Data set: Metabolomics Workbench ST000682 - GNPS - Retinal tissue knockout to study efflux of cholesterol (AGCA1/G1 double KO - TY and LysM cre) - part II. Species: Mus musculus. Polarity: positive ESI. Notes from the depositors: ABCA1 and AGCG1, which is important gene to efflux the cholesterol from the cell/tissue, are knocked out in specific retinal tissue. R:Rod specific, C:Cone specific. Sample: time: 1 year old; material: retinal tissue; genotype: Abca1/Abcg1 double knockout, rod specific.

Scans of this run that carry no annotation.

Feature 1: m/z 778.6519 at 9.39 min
m/z	239.0576	243.0164	255.0541	271.0481	289.0601	387.2892	479.3030	491.3397	507.3355	579.5331	601.5137	637.5568	699.4897	731.5874	743.6217	743.7381	760.6451	761.6325	761.7352	778.6439
rel. int.	4	1	4	7	2	1	4	18	5	9	10	4	65	4	57	1	2	20	1	100

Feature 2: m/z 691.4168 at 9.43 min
m/z	301.1410	413.2649	478.3875	691.4217
rel. int.	43	100	41	18

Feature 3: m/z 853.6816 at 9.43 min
m/z	59.0631	817.6089	853.6793
rel. int.	10	91	100

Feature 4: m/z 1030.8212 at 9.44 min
m/z	184.0726	817.6096	853.6808	1030.8179
rel. int.	6	16	43	100

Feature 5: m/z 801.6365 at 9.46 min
m/z	219.1743	601.4449	601.5191	601.5914	801.6290
rel. int.	8	5	100	3	93

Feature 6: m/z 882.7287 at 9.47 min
m/z	88.1131	601.5170	801.6342	833.5853	833.7881	882.7381
rel. int.	4	5	16	100	3	21

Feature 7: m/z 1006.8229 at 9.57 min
m/z	184.0726	413.2664	640.6286	743.4563	750.5568	803.5430	803.7254	989.8507	1003.6060	1006.8217
rel. int.	8	20	1	1	2	11	3	1	1	100

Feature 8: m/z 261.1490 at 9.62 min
m/z	56.9677	57.0722	59.0732	98.9772	99.9778	116.9835	119.0267	140.0007	141.0029	158.0107	159.0110	160.0367	175.0381	176.0171	177.0024	177.0409	177.0653	178.0139	178.0456	182.9631	187.1139	195.0181	196.0262	196.0611	201.0667	219.0377	242.9672	242.9854
rel. int.	21	17	20	72	15	30	27	38	23	100	73	22	17	22	50	41	23	17	67	18	18	88	61	55	18	29	20	20

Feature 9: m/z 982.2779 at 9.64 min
m/z	239.0953	299.0602	355.0691	359.0268	415.0354	429.0864	430.0881	431.0830	503.1081	505.1016	980.2752	980.5999	982.2750
rel. int.	3	8	7	3	2	13	2	3	10	3	100	6	80

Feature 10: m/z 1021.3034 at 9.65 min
m/z	59.0625	299.0606	355.0688	429.0851	431.0858	503.1100	504.1079	505.1019	980.2785	980.5779	982.2753	982.5962	982.7717	1021.2941
rel. int.	3	3	3	5	3	4	2	3	50	2	100	2	16	59

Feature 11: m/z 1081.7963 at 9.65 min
m/z	59.0631	980.2781	982.2784	982.7729	1021.3079	1021.7213	1081.8051
rel. int.	3	23	46	7	58	87	100

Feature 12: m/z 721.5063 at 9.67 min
m/z	59.0627	451.2190	473.2593	580.5310	603.5299	603.6257	606.5555
rel. int.	4	5	12	5	100	7	2

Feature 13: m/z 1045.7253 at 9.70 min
m/z	595.4720	603.5364	721.4910	940.7367	945.6875	945.7965	945.8588	1045.7314
rel. int.	10	3	8	55	100	5	3	82

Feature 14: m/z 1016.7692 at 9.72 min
m/z	385.2751	415.2733	621.4886	671.5008	695.5018	949.7338	966.6462	966.7541	1016.7726
rel. int.	2	3	23	10	8	2	2	100	79

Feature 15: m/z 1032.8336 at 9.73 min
m/z	184.0725	621.4832	671.5028	695.5051	955.5788	966.7468	1016.7690	1016.8914	1032.8364
rel. int.	7	3	5	4	1	22	42	1	100

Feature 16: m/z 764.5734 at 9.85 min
m/z	184.0718	478.2386	478.3864	579.5349	623.5039	764.5694
rel. int.	4	2	100	25	14	66

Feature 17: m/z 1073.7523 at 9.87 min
m/z	478.3846	579.5377	597.4869	623.5037	764.5685	764.7151	764.7723	942.5215	942.6196	942.7498	942.8300	942.8683	942.9509	1073.7612
rel. int.	15	18	11	22	50	3	3	2	4	100	6	5	2	53

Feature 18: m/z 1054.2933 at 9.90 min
m/z	239.0951	299.0618	355.0692	429.0915	503.1076	519.4399	521.4567	523.4740	545.4570	547.4724	573.4884	575.5060	577.1238	760.5908	801.6991	818.5411	818.6153	818.7246	1037.2782	1054.2993
rel. int.	3	6	11	7	6	3	7	3	6	22	8	7	2	3	2	2	10	84	2	100

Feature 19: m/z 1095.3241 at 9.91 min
m/z	239.0946	299.0643	355.0711	429.0895	503.1063	547.4698	818.6160	818.7237	1054.2981	1054.6311	1054.8201	1095.3287
rel. int.	2	4	8	5	5	5	3	25	100	2	6	39

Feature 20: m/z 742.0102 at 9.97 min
m/z	130.1588	341.3029	576.8606	577.8466	627.5303	659.9312	742.0062
rel. int.	10	1	1	26	2	11	100

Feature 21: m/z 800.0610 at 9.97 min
m/z	577.8503	627.5275	659.9290	741.7173	742.0066	800.0639
rel. int.	27	3	11	2	100	9

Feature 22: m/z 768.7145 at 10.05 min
m/z	59.0625	146.9865	147.1143	149.0246	151.0744	152.0342	177.1701	259.2328	281.1703	351.2310	351.2463	368.1037	368.1565	368.2235	368.2625	368.3622	368.3788	368.4051	467.3998	495.4370	523.4777	551.4824	551.5176	579.5529	627.5154	627.5388	751.5634	768.7147
rel. int.	7	5	5	5	38	6	6	5	7	17	21	14	6	6	65	10	21	8	9	67	34	19	7	10	15	11	25	100

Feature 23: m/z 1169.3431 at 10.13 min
m/z	547.4676	549.4874	573.4899	575.5033	846.7584	891.2558	925.7247	926.3192	1169.3417
rel. int.	2	5	4	7	28	5	100	7	40

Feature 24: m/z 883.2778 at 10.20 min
m/z	576.8057	577.8155	578.8170	579.8195	580.8289	581.8359	610.8722	611.8751	612.8877	696.5150	877.7210	881.2646	881.5132	881.7208	881.7559	883.2765
rel. int.	3	4	9	8	6	3	5	5	3	2	100	21	6	2	9	36

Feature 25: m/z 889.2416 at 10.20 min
m/z	577.8087	578.8149	579.8204	580.8303	581.8308	582.8502	584.8422	610.8735	611.8745	612.8880	696.5117	698.5215	794.4768	877.7255	880.4716	881.2694	881.5004	881.7318	881.7966	881.8730	883.2791	883.4757	883.5190	883.6233	883.6918	883.7650	883.8350	889.2429
rel. int.	4	22	20	13	4	2	3	12	11	7	2	4	3	100	2	25	8	9	3	2	99	2	5	2	5	13	9	49

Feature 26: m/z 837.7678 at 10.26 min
m/z	59.0622	184.0726	185.0755	503.1844	537.4907	538.4778	651.5309	651.5562	652.5382	696.4704	696.5040	696.5371	730.7273	784.8137	788.7568	802.8195	820.7708	835.0986	837.7661
rel. int.	35	5	2	2	2	2	7	6	61	2	4	2	2	3	3	3	3	1	100

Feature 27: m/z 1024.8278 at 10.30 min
m/z	341.3061	627.5335	651.5340	671.5017	679.5670	927.7387	943.7126	955.7788	963.8114	972.8013	1024.8290
rel. int.	2	14	11	4	5	2	2	4	4	100	41

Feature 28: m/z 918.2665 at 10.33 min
m/z	577.5200	611.9332	612.8859	613.8911	614.8994	898.7886	915.4210
rel. int.	2	3	20	100	21	7	3

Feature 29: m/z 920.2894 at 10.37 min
m/z	612.8868	613.8905	614.8937	615.8961	616.9041	874.7877	917.4191
rel. int.	4	50	94	100	9	2	4

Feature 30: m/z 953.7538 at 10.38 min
m/z	612.8889	613.8878	614.8951	615.8981	616.9017	920.2988	953.7466
rel. int.	3	43	86	100	6	72	32
